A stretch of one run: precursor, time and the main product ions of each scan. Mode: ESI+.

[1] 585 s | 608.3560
80.948 54
87.045 24
297.099 41
319.159 24
337.246 30
354.179 27
399.194 29
425.218 27
447.301 25
463.246 29
504.153 46
527.965 27
546.323 29
553.270 100
556.227 25
577.929 31
590.330 35
595.505 32

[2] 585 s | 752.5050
89.058 3
89.063 7
131.074 6
133.087 34
175.098 5
175.104 3
177.110 5
219.122 7
255.161 3
277.219 18
309.196 4
321.252 5
539.967 3
623.363 6
735.491 40
736.480 11
736.505 15
752.514 100

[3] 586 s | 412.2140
92.057 9
111.969 15
119.051 9
138.129 8
145.089 10
185.085 10
185.170 8
210.151 8
261.145 8
279.098 8
331.190 10
340.179 8
371.163 100
371.192 18
371.998 9
375.211 10
385.299 11
391.198 8

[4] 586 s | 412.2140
94.041 8
153.096 13
257.063 12
273.148 12
281.120 8
307.205 10
330.101 10
330.217 9
330.229 24
332.247 13
339.191 8
346.172 10
349.220 31
371.158 100
371.188 29
371.281 9
372.158 11
395.184 10

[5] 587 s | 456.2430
97.069 48
119.087 54
133.089 42
135.086 42
171.080 36
230.250 59
238.141 45
243.119 38
267.136 48
284.929 36
289.039 57
342.200 41
346.185 39
357.884 48
399.184 100
415.182 52
418.710 59
427.339 36

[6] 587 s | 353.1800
105.090 19
131.085 23
137.062 58
169.044 20
170.989 22
229.084 26
253.139 23
267.122 23
289.200 23
291.143 34
305.204 21
311.141 32
311.231 23
312.238 100
313.219 38
318.037 22
325.207 26
326.180 21

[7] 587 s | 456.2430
101.117 27
112.961 25
167.996 30
177.112 41
208.096 30
214.127 100
234.116 26
237.100 33
331.041 45
333.830 28
373.184 48
385.265 28
390.217 47
397.332 26
400.219 38
400.259 28
415.209 51
438.248 42

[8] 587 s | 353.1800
91.061 72
107.093 33
119.088 43
141.016 52
182.106 28
228.109 100
251.159 29
264.092 29
265.152 49
271.240 45
279.035 27
293.887 27
294.134 28
297.165 33
310.107 30
312.233 93
336.084 40
336.278 47

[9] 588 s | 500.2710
110.033 24
210.085 24
260.038 24
285.190 33
315.195 24
318.070 50
328.115 32
373.172 24
378.097 24
378.156 54
388.259 24
393.690 48
412.250 33
415.171 39
421.296 25
444.729 100
459.230 24
459.271 33

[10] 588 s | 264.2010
55.057 30
98.066 20
140.114 32
152.109 25
206.093 21
208.034 21
217.100 22
220.112 84
221.123 100
222.123 51
232.119 21
235.135 94
236.201 21
249.070 37
249.083 21
249.152 74
250.065 29
262.223 33

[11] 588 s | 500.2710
121.067 20
123.044 26
210.091 100
223.098 15
227.101 23
303.143 20
383.194 26
417.804 16
459.171 20
475.274 15

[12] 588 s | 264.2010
98.063 19
207.034 58
207.109 31
209.119 27
220.117 46
220.131 22
221.117 100
221.127 34
222.049 17
222.126 32
234.146 24
235.132 86
235.146 71
248.051 18
249.057 30
249.069 82
249.147 31
249.162 29

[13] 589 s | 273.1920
97.100 55
106.086 23
111.113 22
128.063 41
143.079 26
157.063 22
167.045 21
198.229 24
204.005 22
226.108 33
232.089 25
243.115 26
256.112 34
256.264 24
258.129 37
259.136 100
259.147 57
267.896 21

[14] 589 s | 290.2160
80.951 51
95.087 49
112.072 69
119.087 68
133.098 96
161.126 38
179.091 69
180.101 43
182.882 38
190.119 38
203.095 38
205.096 100
206.138 44
218.163 46
248.991 38
249.052 38
260.136 54
261.133 40

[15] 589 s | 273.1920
97.100 24
115.062 19
144.828 21
147.122 21
151.007 25
159.119 20
171.026 26
173.051 35
173.061 31
184.055 19
188.074 19
217.095 19
217.183 21
228.089 26
256.272 69
259.123 52
259.145 100
269.807 32

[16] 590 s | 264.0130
93.073 18
105.080 11
123.117 15
147.115 12
165.029 19
205.014 11
207.036 100
208.039 29
220.124 13
221.120 25
231.108 13
234.127 19
235.128 11
235.141 11
248.131 11
249.067 16
249.077 18
250.068 10

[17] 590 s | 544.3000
96.923 53
97.103 56
207.058 64
235.081 47
247.056 74
278.086 56
292.191 61
319.233 58
363.138 69
409.500 68
426.263 47
436.715 47
444.832 92
459.312 100
462.210 48
467.265 53
488.280 66
526.471 64

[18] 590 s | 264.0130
79.057 27
97.071 24
106.076 31
207.031 61
207.040 44
208.031 25
208.042 21
208.117 38
221.120 57
221.131 50
235.137 100
236.151 64
248.071 29
248.156 25
249.060 45
249.073 26
249.151 31
249.162 29

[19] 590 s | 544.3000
100.112 27
121.071 39
205.004 31
207.174 23
220.130 35
231.122 24
265.060 100
371.160 23
375.067 25
402.762 26
410.243 40
419.223 37
421.104 25
456.415 25
460.289 31
463.231 25
504.294 25
528.465 48

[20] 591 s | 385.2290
82.076 32
91.058 89
107.096 51
129.077 33
182.068 44
199.109 37
211.135 45
215.089 32
230.195 37
290.175 49
296.142 33
299.224 32
301.156 37
303.233 29
317.206 36
328.248 38
345.123 78
368.333 100

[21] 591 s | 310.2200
137.122 26
167.087 15
191.020 28
199.139 36
214.131 53
216.100 15
224.146 18
226.083 25
251.100 16
253.169 15
265.089 16
265.102 22
279.122 72
280.209 21
293.139 23
294.142 100
294.160 36
295.222 24

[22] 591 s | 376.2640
127.111 57
165.096 62
178.116 67
215.099 50
217.193 62
221.072 48
222.198 100
242.184 69
251.222 71
254.088 57
258.982 48
273.078 76
278.190 52
328.776 100
331.197 55
335.217 69
348.202 69
350.899 69

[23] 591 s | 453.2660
149.035 6
160.132 7
172.041 6
222.085 5
229.185 5
236.235 6
265.044 5
301.299 5
309.170 5
353.191 6
355.216 5
369.265 6
371.161 100
372.164 20
412.271 6
418.917 5
435.397 5
437.339 6

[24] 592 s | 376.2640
83.083 22
89.055 23
115.078 26
167.118 26
200.137 24
202.127 100
209.168 45
215.097 23
225.120 26
236.180 27
264.175 23
265.089 22
317.073 22
335.183 28
335.196 75
336.138 25
358.335 23
376.261 51

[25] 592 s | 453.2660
119.045 7
180.096 7
221.147 8
236.087 10
253.991 14
265.093 7
277.057 7
335.192 8
340.210 8
368.156 14
371.156 100
371.173 38
371.189 30
372.154 19
372.168 60
386.316 9
410.205 7
453.262 14

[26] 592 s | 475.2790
97.105 21
163.116 33
189.046 21
216.143 47
248.134 26
253.063 29
301.329 24
327.236 35
328.217 24
354.320 20
355.255 30
395.131 21
397.255 20
421.172 20
423.252 20
457.282 41
457.319 28
458.296 100

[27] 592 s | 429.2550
210.089 15
300.088 13
311.289 14
349.164 12
371.160 14
371.268 48
371.279 100
372.274 29
372.287 30
389.243 26
412.289 13

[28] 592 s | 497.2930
73.066 61
117.083 34
117.093 34
129.979 41
167.122 48
177.116 43
199.094 41
232.880 36
254.026 41
275.249 72
331.017 39
334.138 38
354.004 43
399.200 48
407.812 100
419.286 39
479.252 38
479.275 89

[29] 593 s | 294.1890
105.075 67
107.044 58
109.103 100
111.043 48
119.085 47
135.118 65
171.109 57
177.165 36
217.042 69
233.133 52
243.221 40
249.090 95
251.070 43
251.172 40
279.200 78
280.168 40
290.156 57
292.210 46

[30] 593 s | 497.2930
164.076 49
226.956 48
270.135 31
286.170 31
291.060 25
294.267 26
350.382 29
355.839 47
357.179 27
372.160 25
375.163 50
390.703 27
395.194 28
419.273 55
419.285 100
426.905 29
429.230 35
452.294 33

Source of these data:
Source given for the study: cover crops
Preparation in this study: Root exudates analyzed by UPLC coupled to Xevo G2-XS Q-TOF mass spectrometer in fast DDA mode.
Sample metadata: material: root exudate
Title: CoverCrop RootExudates LCMS/MS DDA
